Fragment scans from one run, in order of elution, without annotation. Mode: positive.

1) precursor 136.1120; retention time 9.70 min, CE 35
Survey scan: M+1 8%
- MAJOR (over 10%): 136.112
- MINOR (up to 10%): 121.089

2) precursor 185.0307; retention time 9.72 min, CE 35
- MAJOR (over 10%): 102.903; 119.988; 120.988; 137.998; 138.999; 157.005; 161.940; 162.015; 179.950
- MINOR (up to 10%): 143.003; 144.004; 161.014

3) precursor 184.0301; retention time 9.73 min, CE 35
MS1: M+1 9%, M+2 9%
- MAJOR (over 10%): 119.988; 137.998; 143.004; 161.014
- MINOR (up to 10%): 60.951; 184.030

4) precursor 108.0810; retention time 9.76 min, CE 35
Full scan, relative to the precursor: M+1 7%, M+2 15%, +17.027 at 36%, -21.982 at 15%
- MAJOR (over 10%): 108.081
- MINOR (up to 10%): 53.772; 68.541; 69.171; 69.261; 72.147; 72.200; 72.271; 73.479; 75.417; 75.425; 79.386; 82.428; 91.511; 93.194; 99.848

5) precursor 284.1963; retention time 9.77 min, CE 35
- MAJOR (over 10%): 72.091; 79.067; 119.120; 127.164; 220.196; 239.138

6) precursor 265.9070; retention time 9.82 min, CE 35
- MAJOR (over 10%): 54.988; 93.899; 147.835; 203.170; 246.812; 249.196; 260.291

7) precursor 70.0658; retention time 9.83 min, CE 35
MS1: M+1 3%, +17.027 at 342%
- MAJOR (over 10%): 70.066
- MINOR (up to 10%): 53.039; 68.050

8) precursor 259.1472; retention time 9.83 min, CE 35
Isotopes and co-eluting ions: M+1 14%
- MAJOR (over 10%): 127.994; 138.999; 143.137; 144.861; 159.852; 189.942; 211.958; 212.953; 217.159; 230.963; 235.969

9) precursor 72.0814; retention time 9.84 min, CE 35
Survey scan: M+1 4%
- MAJOR (over 10%): 55.055; 72.081
- MINOR (up to 10%): 57.058

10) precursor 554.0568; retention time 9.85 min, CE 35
- MAJOR (over 10%): 53.044; 74.020; 82.007; 211.118; 238.020

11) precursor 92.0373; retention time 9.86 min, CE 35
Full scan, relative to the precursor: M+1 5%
- MAJOR (over 10%): 52.019; 65.027
- MINOR (up to 10%): 59.033; 76.010; 89.065

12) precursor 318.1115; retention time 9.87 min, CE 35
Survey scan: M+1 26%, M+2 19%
- MAJOR (over 10%): 230.033; 248.043; 254.033; 268.049; 270.064; 272.080; 288.074; 290.090; 295.096; 313.106; 318.111
- MINOR (up to 10%): 75.982; 111.989; 113.874; 128.056; 144.999; 207.994; 242.741; 272.043

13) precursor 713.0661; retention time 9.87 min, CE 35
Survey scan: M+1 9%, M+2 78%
- MAJOR (over 10%): 71.038; 88.064; 90.061; 177.043; 179.041; 181.037; 283.049; 285.047; 287.044; 336.053; 338.049; 340.047; 342.044
- MINOR (up to 10%): 55.045; 73.035; 188.111; 232.043; 289.041; 520.748; 533.251; 536.144; 603.649; 610.771

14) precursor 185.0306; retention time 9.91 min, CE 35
- MAJOR (over 10%): 121.985; 139.996; 145.001; 163.012
- MINOR (up to 10%): 62.949; 138.026; 180.951

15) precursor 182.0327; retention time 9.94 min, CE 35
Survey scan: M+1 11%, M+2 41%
- MAJOR (over 10%): 117.991; 136.001; 141.006; 159.017
- MINOR (up to 10%): 58.954; 99.980; 136.076

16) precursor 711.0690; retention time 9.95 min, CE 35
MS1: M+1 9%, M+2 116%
- MAJOR (over 10%): 71.038; 88.064; 90.061; 177.043; 179.041; 283.050; 285.047; 287.043; 336.053; 338.050; 340.047
- MINOR (up to 10%): 105.090; 181.038; 220.186; 220.199; 230.047; 232.044

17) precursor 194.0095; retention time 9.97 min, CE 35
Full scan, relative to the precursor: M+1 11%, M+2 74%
- MAJOR (over 10%): 58.066; 71.074; 72.081; 123.011; 135.044
- MINOR (up to 10%): 59.050; 147.080; 148.039

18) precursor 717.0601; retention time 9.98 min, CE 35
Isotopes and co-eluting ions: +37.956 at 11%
- MAJOR (over 10%): 71.038; 73.035; 88.064; 90.061; 177.043; 179.040; 181.037; 218.925; 285.047; 287.044; 289.041; 338.050; 340.047; 342.044; 344.041
- MINOR (up to 10%): 64.000; 71.954; 105.026; 126.974; 219.183; 232.043; 256.030; 283.050; 291.037; 339.848; 366.949; 412.162; 515.480; 522.530; 566.672; 599.853; 673.309; 680.304

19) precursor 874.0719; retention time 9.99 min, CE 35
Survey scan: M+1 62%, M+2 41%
- MAJOR (over 10%): 105.065; 153.121; 177.043; 283.050; 338.050; 340.047; 351.888; 406.873; 576.095; 608.366; 677.137; 742.212; 790.308

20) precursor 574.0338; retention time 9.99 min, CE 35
- MAJOR (over 10%): 51.909; 83.924; 204.180; 384.819; 494.036

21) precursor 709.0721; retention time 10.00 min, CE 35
- MAJOR (over 10%): 71.038; 88.064; 177.043; 179.040; 283.050; 285.046; 336.053; 338.050
- MINOR (up to 10%): 124.040; 219.114; 219.127; 230.047; 379.458

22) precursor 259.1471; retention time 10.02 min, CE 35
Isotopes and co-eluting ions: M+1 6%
- MAJOR (over 10%): 75.975; 82.971; 91.048; 109.914; 171.117; 189.942; 212.952; 212.959; 213.955; 217.159

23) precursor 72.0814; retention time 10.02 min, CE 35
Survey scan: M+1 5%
- MAJOR (over 10%): 55.055; 72.081
- MINOR (up to 10%): 57.058

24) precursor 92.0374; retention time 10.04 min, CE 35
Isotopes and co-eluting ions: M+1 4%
- MAJOR (over 10%): 52.019; 65.027; 92.038
- MINOR (up to 10%): 57.039

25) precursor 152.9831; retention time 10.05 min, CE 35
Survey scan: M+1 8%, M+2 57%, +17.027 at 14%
- MAJOR (over 10%): 60.077; 78.924; 93.070; 107.086; 127.097; 135.056; 136.001

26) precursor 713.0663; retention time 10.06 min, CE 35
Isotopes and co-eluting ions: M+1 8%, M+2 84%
- MAJOR (over 10%): 71.038; 88.064; 90.061; 177.043; 179.041; 181.038; 283.050; 285.047; 287.044; 336.053; 338.050; 340.047; 342.044
- MINOR (up to 10%): 73.035; 230.047; 232.044; 289.041; 391.053

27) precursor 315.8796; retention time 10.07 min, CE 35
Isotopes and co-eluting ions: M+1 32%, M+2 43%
- MAJOR (over 10%): 59.017; 63.908; 68.893; 69.982; 82.877; 94.082; 105.038; 106.116; 107.938; 246.860; 302.000

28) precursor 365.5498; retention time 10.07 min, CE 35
- MAJOR (over 10%): 152.016; 193.133; 205.264; 304.196

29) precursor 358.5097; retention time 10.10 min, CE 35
- MAJOR (over 10%): 62.069; 63.976; 73.106; 75.898; 82.982; 95.976; 107.101; 207.757; 220.199; 241.010; 256.752; 263.256; 279.153

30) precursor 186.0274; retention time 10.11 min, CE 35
- MAJOR (over 10%): 121.985; 139.996; 145.001; 163.012
- MINOR (up to 10%): 75.056; 86.061; 116.107; 120.015

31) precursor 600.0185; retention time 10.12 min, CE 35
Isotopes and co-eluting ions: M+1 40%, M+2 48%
- MAJOR (over 10%): 63.904; 105.994; 188.883; 201.210; 209.121; 220.820; 285.298; 340.408; 379.334; 399.725; 415.295

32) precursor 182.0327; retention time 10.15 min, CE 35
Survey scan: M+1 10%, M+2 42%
- MAJOR (over 10%): 117.991; 136.001; 141.006; 159.017
- MINOR (up to 10%): 58.954; 99.980

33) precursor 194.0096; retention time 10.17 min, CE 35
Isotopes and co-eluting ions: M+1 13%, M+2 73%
- MAJOR (over 10%): 58.066; 71.074; 72.081; 123.011; 135.044
- MINOR (up to 10%): 75.949; 146.853; 148.111; 151.823; 189.987

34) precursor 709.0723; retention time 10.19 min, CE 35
- MAJOR (over 10%): 71.038; 88.064; 177.043; 179.040; 283.050; 285.047; 336.053; 338.050
- MINOR (up to 10%): 230.047

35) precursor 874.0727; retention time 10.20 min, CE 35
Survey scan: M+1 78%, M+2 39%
- MAJOR (over 10%): 88.064; 135.074; 177.043; 179.041; 181.038; 283.050; 285.046; 287.044; 304.102; 336.053; 338.050; 340.047; 342.044; 379.385; 391.053; 392.052; 393.051; 407.422; 418.386; 446.052; 447.050; 514.519; 553.056

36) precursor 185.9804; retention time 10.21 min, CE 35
- MAJOR (over 10%): 121.985; 139.996; 145.001; 163.012
- MINOR (up to 10%): 62.949; 103.975

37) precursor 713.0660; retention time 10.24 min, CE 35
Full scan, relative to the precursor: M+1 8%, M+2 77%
- MAJOR (over 10%): 71.038; 88.064; 90.061; 177.043; 179.040; 181.038; 283.050; 285.047; 287.044; 336.053; 338.050; 340.047; 342.045
- MINOR (up to 10%): 73.035; 230.046; 232.044; 289.041; 391.054; 393.050

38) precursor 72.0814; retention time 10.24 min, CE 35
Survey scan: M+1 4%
- MAJOR (over 10%): 55.055; 72.081
- MINOR (up to 10%): 57.058

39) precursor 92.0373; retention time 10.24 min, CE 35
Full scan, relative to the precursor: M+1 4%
- MAJOR (over 10%): 52.019; 65.027; 92.037
- MINOR (up to 10%): 66.022

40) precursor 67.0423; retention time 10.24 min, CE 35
- MAJOR (over 10%): 66.417; 67.030; 67.038; 67.055

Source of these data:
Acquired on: Q Exactive
Run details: run type: blank; method: HILIC positive mode DDA
Project: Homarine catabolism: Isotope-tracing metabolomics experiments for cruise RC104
